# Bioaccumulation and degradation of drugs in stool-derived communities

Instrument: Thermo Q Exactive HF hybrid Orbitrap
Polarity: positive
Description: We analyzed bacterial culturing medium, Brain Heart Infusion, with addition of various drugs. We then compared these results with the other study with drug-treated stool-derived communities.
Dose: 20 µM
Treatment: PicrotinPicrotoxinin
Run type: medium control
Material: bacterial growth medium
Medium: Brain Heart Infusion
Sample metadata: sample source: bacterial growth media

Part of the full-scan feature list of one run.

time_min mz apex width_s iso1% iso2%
2.66 269.1244 4.8e5 2 - -
2.66 159.1129 3.7e5 2 - -
2.66 192.1231 3.4e5 2 - -
2.66 331.1976 3.8e6 2 11 -
2.66 133.0739 1.8e6 2 - -
2.66 91.0523 1.5e6 2 - -
2.66 374.1381 1.0e6 2 - -
2.66 852.4975 8.2e5 2 52 -
2.66 531.2773 7.5e5 2 - -
2.66 445.2293 6.7e5 3 - -
2.66 114.0664 6.6e5 5 - -
2.66 215.1026 6.6e5 4 - -
2.66 342.2138 6.1e5 5 - -
2.66 773.4305 5.5e5 2 - -
2.66 433.2295 5.2e5 6 - -
2.66 812.4511 4.5e5 2 - -
2.66 69.8116 4.0e5 2 - -
2.66 61.7816 3.7e5 4 - -
2.66 110.0604 3.4e5 3 - -
2.67 198.0873 4.4e6 2 9 -
2.67 359.2653 4.0e6 3 - -
2.67 619.3274 1.9e6 5 37 -
2.67 264.1013 1.8e6 2 - -
2.67 366.1638 1.6e6 2 - -
2.67 458.2610 1.5e6 3 - -
2.67 131.0816 9.8e5 2 - -
2.67 266.1864 8.4e5 2 - -
2.67 164.0918 7.8e5 3 - -
2.67 687.3562 7.7e5 2 - -
2.67 254.1112 7.3e5 2 - -
2.67 407.2655 6.2e5 3 - -
2.67 590.3027 5.8e5 2 - -
2.67 500.2714 5.7e5 6 - -
2.67 412.2188 5.0e5 2 - -
2.67 543.3146 3.4e5 3 - -
2.67 247.1212 3.4e5 4 - -
2.67 332.0912 3.3e5 2 - -
2.68 373.2810 3.1e6 4 22 -
2.68 527.2465 2.9e6 2 18 -
2.68 281.1133 2.6e6 3 15 -
